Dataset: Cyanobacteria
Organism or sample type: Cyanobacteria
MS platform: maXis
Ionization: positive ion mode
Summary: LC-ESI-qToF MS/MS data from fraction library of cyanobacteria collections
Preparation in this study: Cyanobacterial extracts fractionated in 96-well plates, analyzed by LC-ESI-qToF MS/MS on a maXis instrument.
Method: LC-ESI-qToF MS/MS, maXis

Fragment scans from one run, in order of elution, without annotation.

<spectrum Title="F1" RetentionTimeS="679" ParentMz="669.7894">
<mz>158.962 173.158 214.150 215.138 216.919 226.950 227.955 246.183 251.172 265.962 294.939 359.180 362.924 371.161 399.179 400.906 430.909 456.865 468.179 473.282 475.852 498.905 531.903 603.160 604.877 612.047 639.648 661.562 662.934 663.257 665.909 666.787 666.977 667.115 667.445 668.040</mz>
<height>44 13 13 12 13 100 19 14 19 12 16 15 62 14 12 12 44 13 12 12 14 15 12 12 13 12 12 13 14 13 16 18 14 13 25 12</height>
</spectrum>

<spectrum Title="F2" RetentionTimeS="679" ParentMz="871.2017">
<mz>130.987 131.133 158.963 172.128 174.934 200.957 226.951 272.926 332.825 362.923 393.294 393.353 398.953 409.780 416.977 430.917 498.896 508.577 524.103 546.219 566.891 592.276 593.267 605.895 666.803 702.860 785.635 828.755 830.286 832.282 837.581 840.607 867.636 868.586 869.071 869.680</mz>
<height>9 10 23 10 8 11 100 8 10 20 12 8 8 10 9 26 11 8 8 8 12 8 9 8 8 8 8 8 10 18 9 8 11 14 10 13</height>
</spectrum>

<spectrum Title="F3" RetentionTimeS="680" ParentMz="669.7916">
<mz>90.977 158.966 159.966 175.952 193.106 219.014 226.950 227.961 230.987 233.078 294.950 331.248 352.899 362.927 391.295 420.829 430.916 447.935 464.863 465.230 472.503 498.893 498.984 508.568 536.451 599.647 600.895 634.867 640.442 660.800 666.695 666.998 667.408 667.936 668.021</mz>
<height>8 18 12 12 8 10 100 10 8 11 10 9 11 46 12 9 27 11 9 10 8 17 9 9 9 9 11 10 14 11 10 23 15 8 9</height>
</spectrum>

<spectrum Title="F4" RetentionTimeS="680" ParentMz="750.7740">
<mz>158.959 160.969 184.892 221.130 226.953 227.961 265.969 416.355 455.178 456.835 481.188 482.228 583.786 653.319 655.315 669.971 693.348 694.361 695.347 709.382 710.383 711.380 711.482 712.383 712.485 713.389 736.501 746.851 747.512 747.849 748.456 748.853 749.017</mz>
<height>2 2 3 2 6 2 2 2 2 2 2 2 2 3 4 2 6 2 4 100 52 40 2 26 2 4 2 3 2 6 2 3 5</height>
</spectrum>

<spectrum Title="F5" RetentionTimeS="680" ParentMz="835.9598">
<mz>129.987 146.085 158.962 226.950 227.956 236.135 362.923 363.246 366.168 414.000 430.914 447.901 456.839 466.222 494.570 498.895 500.901 526.826 528.526 542.755 563.896 565.352 566.887 567.891 576.893 588.435 624.809 634.878 691.626 697.425 702.864 703.861 752.992 760.826 765.575 770.870</mz>
<height>10 11 14 100 7 14 23 8 7 8 29 9 7 8 11 18 8 8 8 7 8 10 27 11 10 10 8 21 7 7 26 15 12 7 8 8</height>
</spectrum>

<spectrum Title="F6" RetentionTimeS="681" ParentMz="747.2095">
<mz>107.967 134.998 200.948 226.946 227.952 254.875 285.240 306.247 315.064 356.249 388.862 407.009 446.164 467.357 470.563 471.301 495.570 503.161 529.872 549.367 572.429 598.790 607.341 612.939 635.397 653.315 681.485 693.353 694.351 709.380 710.387 711.381 711.468 743.502 744.507 745.419</mz>
<height>3 2 3 11 6 3 2 3 3 2 2 3 3 3 2 2 3 3 3 3 3 3 3 3 3 4 3 4 4 100 41 24 3 4 5 3</height>
</spectrum>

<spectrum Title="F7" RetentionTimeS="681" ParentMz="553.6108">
<mz>109.100 158.965 181.152 216.930 226.255 241.841 252.871 254.280 256.252 262.975 265.183 268.294 270.282 283.294 330.230 331.178 341.141 362.925 385.178 420.887 441.213 442.223 455.327 464.514 482.262 497.279 498.280 499.280 500.297 538.318 550.623 551.353 551.508 551.618 551.700 551.836</mz>
<height>6 10 7 6 5 5 5 9 5 7 6 5 6 5 7 7 5 6 6 7 20 6 5 9 5 100 30 17 9 5 10 27 5 9 5 7</height>
</spectrum>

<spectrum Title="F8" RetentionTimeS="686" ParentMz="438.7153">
<mz>119.083 139.027 146.116 174.110 213.123 214.248 222.900 239.264 241.167 242.293 243.294 244.301 270.321 283.328 284.305 286.303 287.304 300.999 326.898 369.912 371.157 371.186 373.141 381.338 382.015 390.186 397.201 435.282 436.296 436.370 437.094</mz>
<height>34 38 44 40 41 100 38 30 31 43 37 32 32 53 44 48 31 33 46 32 84 37 35 30 37 33 32 36 31 31 32</height>
</spectrum>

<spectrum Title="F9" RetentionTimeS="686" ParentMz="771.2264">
<mz>122.083 124.052 149.132 158.962 202.165 226.951 227.961 236.156 261.104 294.929 310.924 330.292 362.925 368.998 430.909 442.870 488.879 498.901 499.895 502.826 519.291 566.892 595.905 605.689 634.877 701.503 702.866 703.867 704.527 725.644 754.614 767.697 768.462 768.540 769.522 769.653</mz>
<height>7 8 8 37 6 100 8 8 9 7 8 7 12 8 41 7 7 42 17 7 7 27 9 7 21 6 8 6 7 6 7 11 7 8 17 11</height>
</spectrum>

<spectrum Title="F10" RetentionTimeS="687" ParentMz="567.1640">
<mz>90.975 131.067 147.111 158.960 159.119 162.039 226.948 227.951 254.278 256.268 293.304 294.936 309.325 312.314 362.331 362.924 363.938 368.848 383.209 430.911 431.905 469.233 481.742 482.524 496.928 498.888 522.526 523.568 524.529 528.470 533.352 551.396 563.455 564.598 564.647 565.566</mz>
<height>9 9 10 31 11 9 100 8 9 10 9 12 12 11 10 87 11 11 8 62 12 10 13 10 8 15 9 9 9 8 8 10 8 10 9 10</height>
</spectrum>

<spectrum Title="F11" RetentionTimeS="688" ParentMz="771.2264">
<mz>129.067 158.960 181.128 221.971 224.063 226.949 227.949 228.964 247.205 293.706 362.925 417.386 425.326 430.917 434.941 458.149 473.065 495.287 498.899 499.900 529.426 566.691 566.885 567.911 623.301 675.238 704.588 705.522 723.519 724.528 730.184 767.586 768.520 769.528 769.606 769.649</mz>
<height>8 18 9 8 9 100 16 9 9 8 20 8 8 47 9 8 9 9 58 11 8 8 28 10 9 8 9 10 11 16 8 12 14 18 8 9</height>
</spectrum>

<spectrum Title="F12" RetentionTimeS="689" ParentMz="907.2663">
<mz>158.958 193.988 213.948 216.913 226.950 228.953 294.939 327.960 362.921 428.895 430.908 446.234 453.482 482.392 488.077 498.898 514.520 537.247 566.881 570.450 602.469 606.263 607.249 625.271 634.871 640.970 702.857 703.748 770.847 771.848 772.874 835.449 838.835 903.558 904.105 904.591</mz>
<height>11 9 12 11 100 9 10 8 33 8 25 8 13 10 8 10 8 9 16 8 8 10 9 14 20 11 11 9 13 9 12 9 14 11 8 10</height>
</spectrum>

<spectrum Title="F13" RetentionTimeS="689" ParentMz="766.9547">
<mz>107.972 158.960 161.128 221.118 226.950 247.145 263.168 285.263 286.909 287.060 301.868 303.107 319.233 362.922 377.798 429.418 430.908 478.371 480.519 498.897 565.625 566.884 567.893 634.867 646.700 649.494 685.513 686.501 688.023 701.392 702.962 703.515 704.530 722.531 723.547 763.514</mz>
<height>8 61 8 8 100 11 7 8 11 8 7 7 13 28 8 8 31 8 10 40 7 26 15 18 7 8 15 12 7 7 9 8 9 10 8 9</height>
</spectrum>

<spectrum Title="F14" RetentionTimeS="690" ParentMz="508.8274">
<mz>111.113 146.114 224.134 226.943 242.277 252.878 255.288 256.264 256.301 257.288 270.730 282.314 285.327 294.942 303.901 305.071 307.313 308.801 316.782 349.751 361.155 370.946 371.164 398.833 439.147 469.328 478.255 490.525 505.323 505.490 505.527 506.254 506.336 506.441 506.534 507.301</mz>
<height>48 69 51 58 49 52 45 90 70 51 55 45 60 65 65 48 51 47 47 45 58 48 70 51 97 57 49 55 47 49 47 58 60 52 75 100</height>
</spectrum>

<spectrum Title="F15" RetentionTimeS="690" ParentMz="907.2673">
<mz>150.090 158.960 226.949 294.940 295.123 296.951 362.924 363.916 368.776 404.913 430.914 437.872 452.496 453.491 465.225 537.252 538.262 538.295 565.251 566.898 607.245 625.267 626.271 630.885 634.875 702.859 704.921 770.848 814.749 835.553 836.572 874.104 903.558 904.571 905.551 905.675</mz>
<height>10 12 100 27 10 12 37 17 12 14 31 10 12 11 10 10 17 11 20 17 11 16 11 10 36 36 11 23 10 13 12 15 15 19 16 13</height>
</spectrum>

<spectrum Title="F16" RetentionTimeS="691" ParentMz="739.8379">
<mz>124.935 158.956 226.949 226.997 227.958 236.171 268.973 279.898 293.165 295.941 322.164 330.252 331.193 352.192 362.921 363.920 403.787 430.914 452.515 456.838 459.411 461.225 469.087 469.933 480.520 495.571 497.584 498.892 580.175 619.284 674.417 735.483 736.542 737.143 737.530 737.578</mz>
<height>76 88 100 53 66 59 72 58 65 59 58 62 65 70 57 59 59 76 55 57 62 55 70 58 55 65 50 72 57 53 72 53 58 61 89 77</height>
</spectrum>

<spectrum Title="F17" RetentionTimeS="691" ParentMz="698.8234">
<mz>158.960 206.054 226.949 243.940 263.124 282.160 311.288 358.147 361.056 362.919 394.912 427.068 430.912 431.219 431.916 448.802 472.186 473.350 496.909 498.902 531.975 564.491 566.892 566.952 567.881 600.521 621.633 633.312 634.876 652.589 654.654 663.425 663.517 665.487 669.981 688.284</mz>
<height>12 10 100 8 8 10 8 9 9 16 9 9 65 10 12 8 8 8 9 16 9 10 52 11 9 16 8 9 17 9 8 8 9 9 12 8</height>
</spectrum>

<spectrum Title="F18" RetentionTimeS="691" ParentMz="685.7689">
<mz>158.968 173.163 174.800 176.121 226.949 227.963 231.141 233.105 243.934 297.816 316.952 342.856 345.233 362.921 377.195 378.251 422.781 430.917 465.220 475.391 502.888 550.470 550.502 587.295 617.888 619.447 623.897 634.852 663.107 665.430 678.930 682.426 682.694 683.434 683.601</mz>
<height>41 23 27 27 100 22 21 21 20 21 21 19 20 29 21 24 19 28 22 23 20 24 20 19 21 20 27 21 20 19 26 23 19 56 43</height>
</spectrum>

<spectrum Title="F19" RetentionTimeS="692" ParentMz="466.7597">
<mz>139.074 140.078 153.845 156.136 158.961 200.198 226.949 240.265 242.286 265.089 265.962 271.317 284.295 314.953 315.137 341.240 341.351 352.801 394.212 397.776 448.005 463.771 464.212 464.310 464.505</mz>
<height>69 79 84 67 75 72 57 57 64 80 72 64 70 62 57 67 67 100 74 74 69 64 77 80 77</height>
</spectrum>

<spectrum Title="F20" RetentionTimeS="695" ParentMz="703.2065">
<mz>146.118 156.995 158.960 226.874 226.949 227.968 228.958 242.928 264.711 294.939 340.084 352.913 362.920 363.936 364.938 414.708 430.912 431.935 435.149 437.202 494.560 498.899 528.923 566.885 568.891 634.871 669.447 669.960 671.986 688.676 699.033 699.480 699.998 700.707 701.396 701.498</mz>
<height>8 7 32 6 100 7 6 6 6 12 5 6 24 5 6 6 73 7 6 6 8 21 6 15 11 10 7 7 6 7 6 16 6 6 8 6</height>
</spectrum>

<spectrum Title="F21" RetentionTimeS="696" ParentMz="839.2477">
<mz>158.963 200.951 226.950 227.951 228.948 252.871 283.052 294.936 299.184 320.867 326.868 362.923 371.163 375.905 423.173 430.907 469.922 489.814 498.799 498.902 560.181 566.888 567.896 632.969 634.876 635.871 702.864 704.867 705.569 743.866 770.854 771.358 807.499 835.585 837.076 837.568</mz>
<height>15 9 100 8 10 9 8 10 9 11 7 22 7 9 7 26 13 8 7 11 7 46 11 8 19 9 15 7 7 10 11 7 9 7 16 68</height>
</spectrum>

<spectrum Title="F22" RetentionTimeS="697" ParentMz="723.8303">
<mz>153.046 175.949 200.950 218.919 226.950 240.968 248.209 318.956 336.920 348.917 362.932 422.466 443.430 494.578 496.358 566.884 583.730 590.886 592.498 639.564 640.440 657.361 658.425 673.914 685.431 686.432 687.445 687.604 705.470 719.822 720.490 720.980 721.455 721.507 721.579 721.744</mz>
<height>6 6 6 10 15 6 6 6 6 6 13 5 8 6 6 6 6 6 6 7 8 9 7 5 100 43 16 6 7 8 6 6 8 6 6 5</height>
</spectrum>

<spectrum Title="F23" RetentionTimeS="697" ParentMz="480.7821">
<mz>111.117 135.051 172.112 196.212 209.053 227.955 228.228 231.114 242.288 254.291 256.297 282.311 284.246 297.350 312.293 323.178 343.141 347.885 348.138 362.915 380.336 413.218 441.159 441.292 443.301 454.129 476.516 478.224 478.546 478.734 479.169 479.247</mz>
<height>35 68 39 37 37 33 34 31 30 36 33 40 47 34 32 31 43 39 34 42 36 38 33 100 35 34 53 31 38 34 32 46</height>
</spectrum>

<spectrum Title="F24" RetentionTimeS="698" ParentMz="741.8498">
<mz>158.964 200.948 226.956 239.224 264.264 298.971 362.919 364.942 383.221 407.318 415.028 420.894 438.501 470.938 498.898 537.128 540.897 574.801 604.881 608.503 608.876 660.819 671.496 672.450 675.477 676.619 677.616 677.692 712.151 714.527 722.495 738.494 738.727 739.464 739.513 740.041</mz>
<height>100 68 51 57 55 49 53 49 49 49 61 60 57 64 49 56 81 74 56 75 49 58 53 53 49 55 87 53 60 52 57 61 61 77 86 52</height>
</spectrum>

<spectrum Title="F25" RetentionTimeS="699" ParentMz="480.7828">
<mz>114.090 148.932 158.959 177.108 190.900 197.022 226.953 227.208 240.272 244.927 257.267 281.302 284.337 297.237 317.088 373.100 373.300 441.295 441.766 442.302 446.282 447.060 453.740 465.494 474.772 475.367 478.252 478.308 478.391 478.489 479.044 479.100 479.243</mz>
<height>74 63 60 57 56 57 64 53 51 100 90 61 53 54 61 51 72 90 69 89 53 53 69 100 63 50 79 50 50 87 57 63 89</height>
</spectrum>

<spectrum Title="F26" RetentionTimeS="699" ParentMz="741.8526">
<mz>134.020 157.083 158.960 165.812 226.953 227.145 227.949 252.896 263.063 294.933 294.957 328.884 332.865 362.932 365.259 430.902 452.478 469.933 473.919 507.142 537.899 537.950 551.931 560.293 566.887 574.922 616.748 621.972 628.341 643.403 673.928 676.630 677.637 723.487 726.492 738.723</mz>
<height>58 54 57 56 100 54 48 78 52 49 56 52 63 100 51 58 56 56 58 52 48 48 49 51 54 61 47 51 47 56 52 82 59 53 51 61</height>
</spectrum>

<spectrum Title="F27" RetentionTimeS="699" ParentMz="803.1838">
<mz>132.988 136.110 146.115 158.964 209.183 214.124 216.916 226.951 227.958 265.966 266.950 294.935 330.004 348.220 362.925 379.131 405.850 407.893 422.881 430.911 430.961 431.917 462.847 494.565 498.901 499.915 547.900 617.771 634.888 702.944 723.567 735.395 799.656 799.770 800.634 801.566</mz>
<height>9 11 10 14 9 10 10 100 9 11 11 9 9 9 14 11 9 9 9 35 9 9 9 14 26 10 9 9 15 11 9 9 15 9 9 14</height>
</spectrum>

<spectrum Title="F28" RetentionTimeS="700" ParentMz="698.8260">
<mz>158.998 166.088 175.984 209.204 227.005 228.003 243.987 263.184 311.367 344.319 348.047 354.002 363.006 422.978 425.983 431.017 454.125 467.426 499.027 500.015 539.520 561.251 567.024 568.032 607.065 620.028 631.666 633.690 635.033 649.781 664.088 684.910 693.992 696.789</mz>
<height>17 6 7 7 100 7 6 8 12 6 7 9 25 6 6 49 7 7 13 6 7 8 44 9 6 8 8 7 12 7 8 8 7 15</height>
</spectrum>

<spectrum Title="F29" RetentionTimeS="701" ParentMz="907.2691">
<mz>227.004 228.022 229.002 274.859 295.009 315.348 363.014 431.010 499.018 521.369 537.383 538.384 539.390 565.380 566.381 567.026 568.028 581.415 582.418 583.397 606.386 607.395 608.407 625.411 626.426 631.428 635.031 703.030 704.057 720.355 771.035 839.033 886.817 903.780 903.860 904.782</mz>
<height>100 11 10 12 15 12 31 22 11 16 21 24 13 22 24 17 13 21 12 14 10 16 23 27 34 15 24 43 14 10 37 11 10 48 22 34</height>
</spectrum>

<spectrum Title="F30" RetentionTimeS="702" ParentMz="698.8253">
<mz>97.128 159.000 187.200 227.006 243.079 296.010 311.363 312.375 340.970 344.311 354.188 363.011 387.364 388.437 388.979 393.486 425.059 426.348 430.958 431.015 432.013 464.037 499.018 549.003 567.025 582.541 635.024 649.759 655.586 657.569 667.624 670.121 677.621 692.371 696.787 697.197</mz>
<height>9 21 8 100 8 8 7 9 9 7 8 27 7 8 9 7 9 9 8 22 8 7 22 7 20 8 13 7 8 8 7 9 9 8 14 14</height>
</spectrum>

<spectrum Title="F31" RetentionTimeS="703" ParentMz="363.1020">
<mz>90.975 156.985 158.962 159.109 184.986 226.951 227.952 228.947 231.844 235.127 261.019 263.908 282.775 291.297 321.235 340.946 360.194 361.147 361.182 361.245 361.302</mz>
<height>7 4 65 7 4 100 7 3 3 4 3 3 3 4 3 4 4 4 5 4 3</height>
</spectrum>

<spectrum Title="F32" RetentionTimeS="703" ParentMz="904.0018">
<mz>158.962 169.012 226.950 228.962 241.179 294.931 329.247 362.927 430.909 498.896 503.241 504.244 504.335 521.253 537.243 538.257 539.256 565.242 566.247 566.879 567.251 581.274 606.244 607.252 608.266 624.257 625.262 626.267 627.275 628.343 634.879 636.876 702.868 799.541 838.840 885.556</mz>
<height>19 11 100 12 11 26 11 29 25 28 37 18 11 12 44 62 17 57 23 21 13 26 11 34 13 14 73 33 21 11 50 13 22 13 12 15</height>
</spectrum>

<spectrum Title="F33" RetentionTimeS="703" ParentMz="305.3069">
<mz>121.073 264.131 273.132 291.008 298.727 303.152 303.183</mz>
<height>75 64 77 58 72 100 86</height>
</spectrum>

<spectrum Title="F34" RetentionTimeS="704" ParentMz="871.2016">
<mz>90.977 158.961 206.880 210.187 218.922 226.950 227.958 231.201 268.959 354.905 362.923 363.040 430.912 430.999 494.562 498.899 530.897 537.907 566.888 593.271 596.269 634.868 636.961 643.971 666.811 688.039 690.515 702.858 707.274 711.471 736.721 770.869 780.794 867.714 869.564 869.634</mz>
<height>9 19 10 10 9 100 10 12 8 9 22 10 26 10 14 9 10 9 38 11 10 10 9 9 9 8 11 11 10 10 10 9 10 13 12 12</height>
</spectrum>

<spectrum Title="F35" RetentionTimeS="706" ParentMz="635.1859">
<mz>109.101 130.020 159.000 160.004 185.930 221.229 226.931 227.003 228.002 276.324 295.006 304.299 363.008 364.013 364.397 365.150 429.022 429.467 430.722 431.012 432.073 433.023 464.747 484.656 499.015 502.552 506.674 543.499 548.745 567.017 569.040 583.384 604.079 620.818 632.720 633.549</mz>
<height>9 7 40 7 8 8 8 100 11 8 13 9 61 13 9 8 8 7 8 60 8 10 7 8 21 7 7 7 7 26 7 7 7 7 8 10</height>
</spectrum>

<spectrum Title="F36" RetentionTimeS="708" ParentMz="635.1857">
<mz>68.937 123.089 151.046 158.963 205.104 226.949 227.952 244.913 254.055 268.289 271.893 290.034 294.933 324.323 329.074 362.923 363.969 430.912 431.912 494.569 498.905 510.546 520.585 535.477 566.887 569.355 569.393 575.405 599.378 601.707 610.402 618.614 631.571 631.958 632.669 633.413</mz>
<height>9 11 10 34 8 100 17 10 12 8 9 8 23 8 9 68 8 77 12 12 21 14 8 9 11 10 8 9 12 11 11 9 8 12 10 31</height>
</spectrum>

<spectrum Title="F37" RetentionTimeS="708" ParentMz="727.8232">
<mz>133.982 158.958 201.091 216.927 226.951 252.876 292.970 294.934 318.871 331.152 371.159 383.867 394.880 412.133 438.987 481.933 498.897 529.324 589.127 592.821 621.409 630.389 658.380 659.611 685.347 685.432 686.440 686.634 687.446 689.432 694.441 695.432 698.981 703.476 725.014 725.484</mz>
<height>5 6 5 5 20 12 6 7 6 5 6 6 6 6 6 5 5 6 6 12 5 5 6 10 5 100 34 5 10 6 6 6 6 6 7 11</height>
</spectrum>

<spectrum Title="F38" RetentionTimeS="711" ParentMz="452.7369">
<mz>158.961 172.112 189.085 190.980 207.956 216.861 216.922 226.944 285.301 320.876 359.079 370.809 385.180 409.236 413.251 413.348 416.258 450.103 450.195 450.279 451.226</mz>
<height>65 68 77 84 81 68 77 81 65 72 65 67 100 68 65 81 91 70 93 51 63</height>
</spectrum>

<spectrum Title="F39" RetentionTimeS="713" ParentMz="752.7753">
<mz>152.080 158.970 217.115 226.949 294.956 295.157 306.170 329.240 379.909 383.376 397.220 430.935 431.284 431.927 495.300 548.904 587.477 604.424 618.501 655.305 675.662 685.437 687.767 701.427 702.869 709.382 710.386 711.381 712.384 729.775 747.844 748.863 749.417 749.513 750.173 750.527</mz>
<height>7 8 7 27 7 7 6 6 8 7 7 11 6 8 10 7 6 8 6 6 6 6 6 6 6 100 27 45 17 6 6 11 8 13 8 6</height>
</spectrum>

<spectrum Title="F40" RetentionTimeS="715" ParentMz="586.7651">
<mz>226.954 230.934 267.169 267.963 274.142 281.905 294.933 305.167 351.027 362.921 380.890 383.317 411.903 421.868 428.433 430.503 431.027 452.171 453.163 466.527 509.737 520.003 521.147 539.309 539.401 553.874 566.874 567.438 569.421 580.509 583.301 583.826 584.320 584.368 584.579 584.883</mz>
<height>100 37 26 27 26 44 36 26 26 76 32 33 31 27 35 35 37 26 27 26 33 27 27 33 28 26 26 26 31 29 26 30 27 33 42 65</height>
</spectrum>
